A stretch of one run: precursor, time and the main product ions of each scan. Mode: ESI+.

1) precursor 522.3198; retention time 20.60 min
109.106 / 35;
193.084 / 117;
203.067 / 45;
221.081 / 236;
233.143 / 36;
301.183 / 246;
313.185 / 71;
331.191 / 215;
445.294 / 1000;
445.432 / 50;
446.302 / 307;
447.302 / 59;
485.331 / 52;
503.359 / 38

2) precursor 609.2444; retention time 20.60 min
209.158 / 318;
591.254 / 1000;
592.280 / 438;
607.288 / 318

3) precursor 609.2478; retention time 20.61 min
460.328 / 201;
515.273 / 173;
531.239 / 154;
532.250 / 195;
559.224 / 204;
591.258 / 1000;
592.267 / 374;
599.182 / 195

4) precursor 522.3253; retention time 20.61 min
109.101 / 63;
133.110 / 46;
137.142 / 57;
187.120 / 47;
193.085 / 179;
205.178 / 49;
217.087 / 69;
221.079 / 211;
288.234 / 48;
301.177 / 155;
313.185 / 70;
331.189 / 247;
445.291 / 1000;
446.304 / 217

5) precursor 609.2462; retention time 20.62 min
178.113 / 101;
531.222 / 163;
559.230 / 94;
559.304 / 111;
591.260 / 1000;
592.265 / 431;
592.324 / 317;
593.270 / 198

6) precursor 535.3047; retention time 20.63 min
109.102 / 560;
203.070 / 193;
221.081 / 850;
222.081 / 132;
313.177 / 1000;
314.187 / 162;
331.189 / 754;
332.189 / 188;
373.203 / 542;
374.204 / 164;
391.212 / 120;
392.215 / 119;
457.293 / 578;
458.293 / 119

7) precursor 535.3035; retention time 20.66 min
109.101 / 884;
203.069 / 154;
207.064 / 197;
221.080 / 1000;
257.117 / 184;
313.180 / 937;
314.183 / 250;
331.190 / 957;
332.192 / 204;
373.201 / 677;
374.204 / 185;
391.214 / 382;
457.294 / 531;
458.298 / 162

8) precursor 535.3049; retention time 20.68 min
109.101 / 746;
203.070 / 147;
207.064 / 111;
221.081 / 883;
257.117 / 139;
313.179 / 1000;
314.185 / 182;
331.190 / 860;
332.195 / 154;
373.201 / 608;
374.210 / 141;
391.210 / 286;
457.293 / 523;
458.294 / 133

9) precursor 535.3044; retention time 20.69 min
109.101 / 895;
207.066 / 137;
221.080 / 1000;
222.084 / 131;
257.115 / 145;
313.178 / 958;
314.181 / 241;
331.191 / 814;
332.192 / 179;
373.199 / 693;
374.199 / 151;
391.211 / 267;
457.292 / 538;
458.297 / 163

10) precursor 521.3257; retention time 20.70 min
95.084 / 82;
155.142 / 263;
203.071 / 172;
207.067 / 88;
221.081 / 784;
257.122 / 69;
287.204 / 81;
313.180 / 433;
314.179 / 115;
331.191 / 1000;
332.192 / 155;
349.205 / 99;
485.321 / 161;
503.342 / 94

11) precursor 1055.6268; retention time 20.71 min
331.188 / 68;
457.288 / 148;
475.296 / 112;
475.373 / 118;
485.345 / 66;
503.334 / 843;
504.342 / 211;
517.312 / 605;
518.320 / 196;
521.349 / 831;
522.350 / 283;
535.327 / 1000;
536.328 / 433;
537.330 / 99

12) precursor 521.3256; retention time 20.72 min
155.145 / 256;
203.071 / 151;
207.063 / 119;
221.080 / 830;
222.083 / 139;
247.092 / 85;
287.199 / 92;
313.181 / 514;
314.186 / 143;
331.190 / 1000;
332.197 / 208;
349.199 / 141;
485.328 / 130;
503.337 / 97

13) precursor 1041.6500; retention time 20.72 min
221.089 / 40;
331.185 / 158;
349.214 / 55;
485.331 / 148;
486.326 / 44;
503.334 / 999;
504.335 / 305;
505.341 / 84;
521.346 / 1000;
521.868 / 28;
522.346 / 430;
523.356 / 73;
661.650 / 30

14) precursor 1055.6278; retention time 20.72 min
331.190 / 92;
457.291 / 123;
475.318 / 92;
485.311 / 96;
503.331 / 592;
504.342 / 163;
517.320 / 688;
518.315 / 203;
521.347 / 633;
522.353 / 200;
522.423 / 107;
535.330 / 1000;
536.324 / 489;
537.320 / 124

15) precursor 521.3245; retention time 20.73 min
155.143 / 177;
203.068 / 128;
207.067 / 129;
221.080 / 825;
222.086 / 88;
287.200 / 69;
313.179 / 560;
314.183 / 90;
331.190 / 1000;
332.191 / 246;
349.203 / 130;
485.326 / 168;
486.324 / 65;
503.342 / 116

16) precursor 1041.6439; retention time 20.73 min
221.082 / 28;
331.187 / 57;
349.200 / 43;
485.323 / 65;
486.325 / 38;
486.424 / 27;
503.334 / 886;
503.463 / 47;
504.336 / 275;
505.338 / 40;
521.344 / 1000;
522.346 / 322;
523.354 / 78;
789.180 / 24

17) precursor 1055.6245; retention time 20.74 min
331.181 / 110;
349.200 / 72;
457.294 / 162;
475.312 / 99;
486.380 / 76;
503.331 / 567;
504.352 / 144;
517.312 / 422;
518.314 / 242;
521.346 / 736;
522.344 / 230;
535.327 / 1000;
536.320 / 304;
537.353 / 69

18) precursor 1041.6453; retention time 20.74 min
221.075 / 44;
331.191 / 48;
349.205 / 31;
350.226 / 30;
485.322 / 81;
486.315 / 55;
503.334 / 875;
503.499 / 42;
504.348 / 221;
505.341 / 53;
520.339 / 28;
521.344 / 1000;
522.349 / 417;
523.353 / 56

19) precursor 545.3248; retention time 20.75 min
81.069 / 560;
137.133 / 1000;
138.132 / 78;
207.060 / 56;
221.078 / 279;
222.092 / 55;
313.181 / 276;
314.177 / 63;
331.190 / 613;
332.201 / 76;
349.211 / 93;
373.206 / 233;
374.202 / 97;
391.214 / 100

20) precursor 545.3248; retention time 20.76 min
81.070 / 350;
95.085 / 112;
137.131 / 1000;
138.137 / 136;
221.080 / 443;
287.211 / 61;
313.181 / 251;
314.185 / 72;
331.190 / 666;
332.198 / 168;
349.205 / 236;
350.206 / 78;
373.202 / 212;
391.212 / 134

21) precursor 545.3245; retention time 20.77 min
81.070 / 542;
82.073 / 65;
137.132 / 1000;
138.138 / 103;
203.071 / 84;
207.068 / 66;
221.080 / 392;
313.175 / 215;
314.176 / 67;
331.188 / 795;
332.190 / 209;
349.198 / 204;
373.205 / 212;
391.214 / 177

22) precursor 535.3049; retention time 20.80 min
109.101 / 196;
127.111 / 431;
203.070 / 143;
221.080 / 791;
257.115 / 162;
313.179 / 1000;
314.181 / 204;
331.189 / 751;
332.194 / 152;
373.199 / 493;
374.202 / 148;
391.212 / 264;
457.294 / 440;
458.297 / 142

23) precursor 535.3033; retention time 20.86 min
127.112 / 431;
203.070 / 147;
207.065 / 165;
221.080 / 871;
257.118 / 110;
313.180 / 1000;
314.184 / 200;
331.190 / 721;
332.194 / 174;
373.200 / 622;
374.204 / 150;
391.210 / 233;
457.294 / 500;
458.297 / 148

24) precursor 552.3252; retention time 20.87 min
127.111 / 407;
221.079 / 613;
313.179 / 853;
314.177 / 246;
331.191 / 1000;
332.191 / 274;
373.199 / 782;
374.206 / 196;
391.207 / 401;
457.292 / 720;
458.299 / 283;
473.283 / 170;
517.304 / 437;
518.316 / 174

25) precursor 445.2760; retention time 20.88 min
67.054 / 122;
81.067 / 119;
109.101 / 1000;
145.119 / 205;
191.070 / 123;
193.086 / 782;
194.092 / 108;
205.086 / 104;
217.085 / 237;
231.102 / 196;
301.179 / 627;
302.200 / 121;
303.195 / 933;
304.195 / 117

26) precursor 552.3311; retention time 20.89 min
127.110 / 415;
207.064 / 161;
221.082 / 863;
313.179 / 1000;
314.193 / 232;
331.190 / 990;
332.197 / 200;
373.205 / 889;
374.204 / 268;
391.206 / 360;
457.296 / 989;
457.371 / 229;
458.294 / 383;
517.322 / 248

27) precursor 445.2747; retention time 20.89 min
67.052 / 146;
109.099 / 721;
145.125 / 177;
175.075 / 104;
192.075 / 91;
193.086 / 797;
203.099 / 86;
217.085 / 156;
231.106 / 173;
301.182 / 504;
302.181 / 121;
303.195 / 1000;
304.203 / 143;
319.190 / 110

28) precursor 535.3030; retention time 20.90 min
127.111 / 483;
203.072 / 143;
207.064 / 115;
221.081 / 798;
222.084 / 129;
313.179 / 1000;
314.183 / 217;
331.191 / 703;
332.193 / 141;
373.200 / 565;
374.205 / 127;
391.210 / 227;
457.295 / 441;
458.298 / 141

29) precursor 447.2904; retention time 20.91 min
109.101 / 271;
110.104 / 47;
145.122 / 167;
193.086 / 426;
194.090 / 67;
217.089 / 42;
218.092 / 38;
219.097 / 39;
231.102 / 45;
301.182 / 71;
302.184 / 51;
303.195 / 1000;
304.199 / 164;
445.289 / 77

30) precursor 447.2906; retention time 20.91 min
67.055 / 63;
109.102 / 308;
110.105 / 48;
145.122 / 123;
193.085 / 384;
194.088 / 70;
218.090 / 45;
231.100 / 52;
285.187 / 55;
301.177 / 118;
302.182 / 55;
303.195 / 1000;
304.205 / 186;
445.296 / 98

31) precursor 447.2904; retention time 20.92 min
103.077 / 34;
109.101 / 288;
110.106 / 37;
145.124 / 128;
193.086 / 434;
194.088 / 67;
217.085 / 52;
218.091 / 34;
285.185 / 36;
301.180 / 108;
302.185 / 52;
303.194 / 1000;
304.198 / 181;
445.295 / 78

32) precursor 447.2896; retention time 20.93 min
109.101 / 257;
110.105 / 44;
145.121 / 123;
193.085 / 391;
194.088 / 51;
217.085 / 40;
285.182 / 35;
301.183 / 79;
302.190 / 37;
303.196 / 1000;
304.197 / 186;
305.197 / 28;
445.294 / 51;
447.296 / 37

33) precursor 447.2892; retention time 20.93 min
67.056 / 26;
109.101 / 245;
110.104 / 49;
145.122 / 112;
193.085 / 320;
194.089 / 54;
217.090 / 34;
219.100 / 31;
285.187 / 37;
301.180 / 72;
302.185 / 37;
303.195 / 1000;
304.198 / 143;
445.291 / 54

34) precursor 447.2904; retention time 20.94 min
67.054 / 27;
109.100 / 261;
110.104 / 29;
145.122 / 139;
193.085 / 468;
194.088 / 77;
219.105 / 37;
231.097 / 36;
285.182 / 40;
301.179 / 83;
302.182 / 33;
303.194 / 1000;
304.198 / 192;
445.295 / 75

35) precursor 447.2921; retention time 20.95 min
67.054 / 31;
109.102 / 177;
110.102 / 26;
145.122 / 108;
193.085 / 406;
194.090 / 34;
205.086 / 31;
217.085 / 34;
285.187 / 27;
301.177 / 65;
302.188 / 26;
303.194 / 1000;
304.199 / 169;
445.295 / 62

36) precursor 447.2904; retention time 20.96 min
109.101 / 258;
145.124 / 122;
193.085 / 409;
194.089 / 51;
217.089 / 48;
231.098 / 30;
285.187 / 36;
301.177 / 78;
302.186 / 54;
303.195 / 1000;
304.197 / 205;
305.198 / 28;
320.196 / 35;
445.299 / 42

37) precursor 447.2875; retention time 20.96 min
67.054 / 44;
109.101 / 221;
145.121 / 124;
175.070 / 41;
177.055 / 39;
193.086 / 476;
194.089 / 73;
217.086 / 44;
231.100 / 41;
301.173 / 57;
303.194 / 1000;
304.196 / 218;
305.214 / 41;
445.295 / 61

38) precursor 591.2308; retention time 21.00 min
137.128 / 737;
148.102 / 645;
474.069 / 711;
589.231 / 684;
589.306 / 1000

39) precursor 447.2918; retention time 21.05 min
109.100 / 74;
127.114 / 71;
145.123 / 165;
175.069 / 41;
193.086 / 454;
194.089 / 47;
217.086 / 47;
218.087 / 37;
285.187 / 50;
301.179 / 42;
303.195 / 1000;
304.198 / 184;
305.201 / 43;
445.295 / 60

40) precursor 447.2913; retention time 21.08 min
89.059 / 29;
109.101 / 47;
127.111 / 61;
145.121 / 142;
175.076 / 24;
193.086 / 351;
194.090 / 46;
218.090 / 31;
231.103 / 26;
285.182 / 39;
301.182 / 45;
303.194 / 1000;
304.198 / 184;
445.297 / 41

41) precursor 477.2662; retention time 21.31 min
269.145 / 52;
327.180 / 52;
329.172 / 115;
330.187 / 42;
347.186 / 49;
395.140 / 42;
459.274 / 1000;
460.285 / 503

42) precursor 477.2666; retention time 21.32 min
95.087 / 52;
219.058 / 45;
221.075 / 53;
247.087 / 36;
303.211 / 58;
329.171 / 133;
347.194 / 64;
347.289 / 37;
348.229 / 46;
459.271 / 1000;
460.279 / 225;
460.412 / 38;
461.288 / 60;
477.273 / 46

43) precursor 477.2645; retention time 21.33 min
85.111 / 32;
95.088 / 34;
129.094 / 29;
204.230 / 32;
219.067 / 32;
220.097 / 33;
303.188 / 39;
329.171 / 160;
331.202 / 32;
347.185 / 84;
348.185 / 46;
457.266 / 32;
459.273 / 1000;
460.276 / 385

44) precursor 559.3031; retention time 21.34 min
69.069 / 71;
81.033 / 128;
95.047 / 55;
105.071 / 67;
133.099 / 141;
151.113 / 1000;
152.112 / 172;
221.085 / 87;
313.175 / 168;
331.186 / 142;
373.197 / 103;
481.291 / 68;
482.280 / 55;
483.322 / 73

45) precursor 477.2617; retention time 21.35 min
95.086 / 54;
147.087 / 30;
175.167 / 34;
219.070 / 41;
237.078 / 59;
303.197 / 40;
329.177 / 141;
330.169 / 43;
347.179 / 62;
457.268 / 34;
459.274 / 1000;
460.283 / 281;
461.282 / 44;
461.349 / 44

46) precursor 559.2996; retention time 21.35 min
67.055 / 54;
81.032 / 83;
81.070 / 55;
83.052 / 52;
95.048 / 80;
151.111 / 1000;
152.114 / 81;
203.068 / 57;
221.078 / 78;
313.197 / 120;
331.191 / 109;
373.218 / 50;
481.290 / 138;
482.284 / 45

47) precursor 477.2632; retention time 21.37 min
219.072 / 52;
222.147 / 25;
255.125 / 25;
303.199 / 35;
329.169 / 170;
330.184 / 27;
331.205 / 40;
347.184 / 64;
457.241 / 39;
458.261 / 34;
459.275 / 1000;
460.275 / 328;
461.287 / 39

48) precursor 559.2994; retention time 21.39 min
67.052 / 66;
81.032 / 179;
95.049 / 116;
109.100 / 69;
151.112 / 1000;
152.115 / 158;
217.093 / 52;
221.084 / 101;
313.176 / 146;
331.187 / 120;
332.214 / 72;
373.193 / 81

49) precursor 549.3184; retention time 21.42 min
81.070 / 217;
123.118 / 641;
141.128 / 150;
207.064 / 143;
221.080 / 750;
222.083 / 217;
313.182 / 1000;
314.180 / 190;
331.194 / 888;
332.198 / 256;
373.203 / 538;
374.207 / 258;
391.205 / 380;
471.308 / 301

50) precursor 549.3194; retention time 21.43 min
81.069 / 159;
123.116 / 799;
203.071 / 161;
221.083 / 831;
222.082 / 176;
257.116 / 145;
313.181 / 1000;
314.186 / 198;
331.190 / 795;
332.199 / 198;
373.203 / 539;
374.210 / 182;
391.220 / 272;
471.308 / 358

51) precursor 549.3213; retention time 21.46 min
81.071 / 182;
123.116 / 836;
203.067 / 144;
205.084 / 161;
207.064 / 149;
221.080 / 1000;
313.180 / 861;
314.180 / 278;
331.190 / 737;
332.191 / 189;
373.199 / 489;
374.208 / 184;
391.214 / 268;
471.316 / 483

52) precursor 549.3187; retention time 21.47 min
81.068 / 154;
123.118 / 634;
203.072 / 135;
207.068 / 139;
221.083 / 824;
313.176 / 1000;
314.186 / 196;
331.190 / 879;
332.201 / 152;
373.199 / 664;
374.203 / 184;
391.211 / 220;
471.308 / 511;
472.316 / 239

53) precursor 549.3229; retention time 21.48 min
81.070 / 177;
123.117 / 613;
221.081 / 851;
257.127 / 135;
287.201 / 138;
313.180 / 1000;
314.182 / 163;
331.192 / 646;
332.192 / 281;
373.198 / 679;
374.205 / 152;
391.210 / 254;
471.311 / 460;
472.315 / 142

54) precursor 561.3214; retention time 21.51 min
135.118 / 189;
151.113 / 146;
153.123 / 129;
171.138 / 111;
203.072 / 259;
221.079 / 446;
287.194 / 114;
313.180 / 1000;
314.183 / 348;
331.191 / 289;
373.201 / 378;
374.208 / 103;
483.311 / 328;
484.303 / 111

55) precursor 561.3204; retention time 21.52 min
135.116 / 188;
151.112 / 156;
203.073 / 221;
221.081 / 686;
247.095 / 124;
257.121 / 157;
287.198 / 137;
313.181 / 1000;
314.181 / 335;
331.189 / 485;
373.202 / 478;
374.207 / 135;
391.222 / 145;
483.303 / 311

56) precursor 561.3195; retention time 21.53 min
151.112 / 158;
153.134 / 138;
203.069 / 332;
221.083 / 468;
287.202 / 175;
313.179 / 1000;
314.180 / 269;
331.186 / 507;
373.204 / 385;
374.209 / 136;
391.203 / 133;
465.295 / 142;
483.308 / 309;
484.316 / 214

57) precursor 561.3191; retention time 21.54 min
135.115 / 196;
153.126 / 109;
203.070 / 232;
207.060 / 223;
221.080 / 508;
257.117 / 153;
313.179 / 1000;
314.179 / 314;
331.192 / 417;
373.202 / 630;
374.204 / 164;
465.294 / 127;
483.316 / 386;
484.314 / 129

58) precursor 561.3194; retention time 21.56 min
135.115 / 226;
153.128 / 204;
197.113 / 128;
203.073 / 158;
221.083 / 418;
287.198 / 132;
313.180 / 1000;
314.194 / 157;
315.199 / 182;
331.187 / 354;
355.199 / 107;
373.203 / 402;
391.205 / 172;
483.305 / 368

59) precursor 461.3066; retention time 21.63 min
67.050 / 117;
109.104 / 167;
123.119 / 130;
159.138 / 188;
175.077 / 73;
179.067 / 65;
193.086 / 521;
194.086 / 80;
217.080 / 122;
301.181 / 137;
302.178 / 130;
303.196 / 1000;
304.204 / 214;
459.318 / 83

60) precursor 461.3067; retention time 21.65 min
81.070 / 71;
109.098 / 128;
123.116 / 175;
124.117 / 72;
159.141 / 136;
193.085 / 386;
194.092 / 59;
231.096 / 45;
286.196 / 48;
301.185 / 140;
303.196 / 1000;
304.201 / 170;
320.200 / 59;
459.313 / 77

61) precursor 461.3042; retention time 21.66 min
81.070 / 89;
109.100 / 59;
123.117 / 104;
124.119 / 45;
159.136 / 104;
193.086 / 376;
217.093 / 49;
231.093 / 57;
301.183 / 120;
302.182 / 94;
303.194 / 1000;
304.195 / 187;
459.304 / 108;
461.310 / 42

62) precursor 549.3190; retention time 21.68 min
141.128 / 390;
203.070 / 142;
207.063 / 118;
221.080 / 1000;
257.115 / 127;
313.179 / 970;
314.184 / 300;
331.190 / 910;
332.188 / 153;
373.197 / 686;
374.203 / 211;
391.213 / 222;
471.309 / 476;
472.318 / 152

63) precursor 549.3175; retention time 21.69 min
71.083 / 125;
141.128 / 444;
207.066 / 128;
221.081 / 853;
257.122 / 151;
313.181 / 1000;
314.180 / 232;
331.191 / 797;
332.191 / 183;
373.200 / 611;
374.200 / 144;
391.212 / 302;
471.312 / 502;
472.318 / 191

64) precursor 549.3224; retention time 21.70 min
141.127 / 535;
207.065 / 270;
221.082 / 944;
222.080 / 223;
313.179 / 1000;
314.180 / 339;
331.192 / 937;
332.198 / 272;
373.200 / 706;
374.205 / 320;
391.213 / 298;
392.210 / 214;
471.313 / 617;
472.313 / 256

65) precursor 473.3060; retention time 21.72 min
69.069 / 71;
109.102 / 115;
111.083 / 60;
135.118 / 107;
153.123 / 202;
154.129 / 62;
193.086 / 520;
218.103 / 62;
247.189 / 60;
301.179 / 188;
302.180 / 116;
303.195 / 1000;
304.194 / 266;
471.323 / 98

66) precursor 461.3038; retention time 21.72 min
81.068 / 70;
109.100 / 43;
123.116 / 141;
159.136 / 62;
175.078 / 41;
193.086 / 326;
217.099 / 66;
218.093 / 44;
285.183 / 47;
301.175 / 106;
303.196 / 1000;
304.196 / 183;
459.312 / 67;
461.301 / 50

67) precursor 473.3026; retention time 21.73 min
67.052 / 55;
83.082 / 66;
97.062 / 63;
135.114 / 93;
153.127 / 139;
193.083 / 448;
194.087 / 69;
218.095 / 62;
301.180 / 112;
302.182 / 84;
303.196 / 1000;
303.284 / 53;
304.201 / 224;
471.305 / 77

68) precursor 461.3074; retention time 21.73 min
67.053 / 52;
81.072 / 120;
109.102 / 76;
123.118 / 235;
159.141 / 117;
193.086 / 498;
194.090 / 82;
231.095 / 47;
285.194 / 79;
301.175 / 179;
303.196 / 1000;
304.198 / 277;
321.205 / 47;
459.303 / 108

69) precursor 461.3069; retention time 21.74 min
81.070 / 96;
109.101 / 75;
123.117 / 90;
159.138 / 127;
177.088 / 52;
193.085 / 423;
231.096 / 75;
247.128 / 59;
301.187 / 77;
302.185 / 62;
303.194 / 1000;
304.198 / 258;
319.187 / 65;
459.310 / 92

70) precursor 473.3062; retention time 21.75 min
93.066 / 59;
97.065 / 46;
109.100 / 141;
135.118 / 66;
147.086 / 47;
153.128 / 279;
193.087 / 371;
194.083 / 70;
218.091 / 85;
301.177 / 110;
303.195 / 1000;
304.200 / 190;
320.200 / 62;
471.314 / 131

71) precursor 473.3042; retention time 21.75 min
93.069 / 58;
109.102 / 90;
135.115 / 149;
153.126 / 173;
171.139 / 91;
192.082 / 53;
193.086 / 433;
194.090 / 55;
219.102 / 55;
301.177 / 97;
302.181 / 62;
303.194 / 1000;
304.197 / 183;
471.315 / 73

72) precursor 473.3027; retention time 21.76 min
67.050 / 77;
69.069 / 110;
97.061 / 102;
109.099 / 95;
135.116 / 103;
153.128 / 300;
193.085 / 415;
205.090 / 60;
217.086 / 64;
285.174 / 67;
301.179 / 104;
303.199 / 1000;
304.196 / 233;
471.310 / 102

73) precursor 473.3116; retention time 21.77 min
109.103 / 137;
135.119 / 92;
151.114 / 67;
153.127 / 145;
171.139 / 75;
179.076 / 68;
193.085 / 314;
219.097 / 66;
301.182 / 124;
302.184 / 69;
303.193 / 1000;
304.196 / 167;
305.198 / 87;
471.307 / 69

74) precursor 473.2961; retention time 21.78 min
69.072 / 68;
109.101 / 80;
135.119 / 178;
153.125 / 154;
171.143 / 69;
193.083 / 410;
301.176 / 102;
301.213 / 98;
302.178 / 57;
303.193 / 1000;
304.202 / 216;
319.175 / 66;
471.320 / 57;
471.396 / 53

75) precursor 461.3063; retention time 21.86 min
67.058 / 53;
89.057 / 63;
109.098 / 114;
139.035 / 64;
141.129 / 61;
159.138 / 167;
175.073 / 67;
193.083 / 371;
217.081 / 83;
301.187 / 66;
303.195 / 1000;
303.354 / 53;
304.196 / 176;
459.307 / 98

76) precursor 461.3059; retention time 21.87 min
103.079 / 81;
109.101 / 84;
141.128 / 197;
159.142 / 166;
179.064 / 72;
193.087 / 504;
194.090 / 131;
217.088 / 92;
218.093 / 63;
301.177 / 85;
303.200 / 1000;
304.197 / 401;
459.320 / 122;
461.311 / 106

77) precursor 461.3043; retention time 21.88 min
81.069 / 79;
109.100 / 195;
141.131 / 83;
159.139 / 131;
193.087 / 320;
205.085 / 46;
217.092 / 64;
285.188 / 68;
301.182 / 151;
302.204 / 52;
303.197 / 1000;
304.199 / 224;
305.206 / 50;
459.316 / 93

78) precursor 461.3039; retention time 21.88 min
109.099 / 81;
141.128 / 100;
159.136 / 119;
175.079 / 53;
177.055 / 44;
193.088 / 302;
194.089 / 92;
301.180 / 136;
302.184 / 73;
303.197 / 1000;
304.200 / 182;
319.188 / 56;
459.300 / 76;
459.341 / 106

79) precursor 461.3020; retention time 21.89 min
71.086 / 65;
109.102 / 74;
141.128 / 104;
159.140 / 199;
175.076 / 63;
193.088 / 452;
194.093 / 81;
205.093 / 76;
285.174 / 83;
301.171 / 147;
302.179 / 69;
303.193 / 1000;
304.200 / 223;
459.297 / 94

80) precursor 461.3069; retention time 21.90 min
109.104 / 126;
141.128 / 95;
159.142 / 178;
175.075 / 58;
177.048 / 63;
193.086 / 419;
194.083 / 99;
217.088 / 68;
231.099 / 128;
301.180 / 166;
303.196 / 1000;
304.198 / 201;
319.189 / 65;
459.303 / 124

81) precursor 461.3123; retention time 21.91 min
67.053 / 66;
109.101 / 135;
110.104 / 77;
141.126 / 77;
159.135 / 170;
193.086 / 477;
205.081 / 71;
217.078 / 92;
285.182 / 63;
301.182 / 187;
302.189 / 58;
303.194 / 1000;
304.204 / 284;
305.195 / 68

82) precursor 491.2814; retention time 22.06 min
247.134 / 67;
303.192 / 70;
329.174 / 134;
331.184 / 54;
347.180 / 76;
472.262 / 66;
473.286 / 1000;
474.325 / 244;
475.301 / 81

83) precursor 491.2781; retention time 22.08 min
109.100 / 70;
221.097 / 37;
303.220 / 41;
329.175 / 110;
331.166 / 29;
347.187 / 38;
348.176 / 33;
349.188 / 42;
471.271 / 31;
472.273 / 54;
473.290 / 1000;
474.291 / 232;
475.281 / 38;
475.339 / 35

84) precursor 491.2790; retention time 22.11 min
109.103 / 19;
219.071 / 23;
221.077 / 23;
237.075 / 28;
303.200 / 33;
329.175 / 118;
330.193 / 19;
347.183 / 64;
348.196 / 26;
472.281 / 48;
473.291 / 1000;
473.497 / 18;
474.292 / 283;
475.296 / 34

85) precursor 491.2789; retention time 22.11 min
109.100 / 20;
145.126 / 20;
219.064 / 47;
221.080 / 16;
303.191 / 26;
329.173 / 110;
331.185 / 19;
347.192 / 36;
348.189 / 16;
349.196 / 18;
472.280 / 24;
473.288 / 1000;
474.295 / 359;
475.288 / 62

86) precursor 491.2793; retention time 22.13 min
109.098 / 25;
145.122 / 27;
219.069 / 45;
221.083 / 19;
303.191 / 32;
329.175 / 125;
330.175 / 27;
331.192 / 25;
347.189 / 39;
348.193 / 16;
472.280 / 22;
473.289 / 1000;
474.290 / 317;
475.302 / 50

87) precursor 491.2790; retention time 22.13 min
109.103 / 27;
219.065 / 44;
237.087 / 19;
303.192 / 29;
329.171 / 106;
330.173 / 20;
331.195 / 25;
347.185 / 64;
349.201 / 20;
471.264 / 15;
472.288 / 22;
473.290 / 1000;
474.292 / 282;
475.295 / 49

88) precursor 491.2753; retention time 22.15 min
109.100 / 24;
219.061 / 39;
237.081 / 17;
303.192 / 19;
329.176 / 100;
330.169 / 15;
331.200 / 20;
347.182 / 57;
348.199 / 18;
349.222 / 22;
472.287 / 27;
473.289 / 1000;
474.292 / 279;
475.297 / 23

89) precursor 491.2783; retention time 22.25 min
145.122 / 15;
219.063 / 25;
237.075 / 35;
303.197 / 33;
304.193 / 12;
329.171 / 116;
330.169 / 37;
347.180 / 68;
348.185 / 15;
471.265 / 12;
472.285 / 25;
473.290 / 1000;
474.290 / 379;
475.295 / 55

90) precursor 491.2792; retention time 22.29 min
145.118 / 14;
219.066 / 43;
237.079 / 20;
303.194 / 41;
327.157 / 14;
329.173 / 102;
330.175 / 21;
347.185 / 56;
471.273 / 14;
472.271 / 29;
473.289 / 1000;
474.295 / 255;
475.299 / 49;
491.280 / 15

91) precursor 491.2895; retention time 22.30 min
145.121 / 22;
219.068 / 31;
237.078 / 20;
303.200 / 25;
329.175 / 117;
330.175 / 21;
347.180 / 50;
348.184 / 16;
471.272 / 14;
472.277 / 36;
473.289 / 1000;
474.295 / 330;
475.304 / 47;
491.295 / 29

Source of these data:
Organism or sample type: Eremophila papillata
Acquired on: micrOTOF-Q II
Phylogenetic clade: h14
Material: leaf extract
Setting: eremean
Data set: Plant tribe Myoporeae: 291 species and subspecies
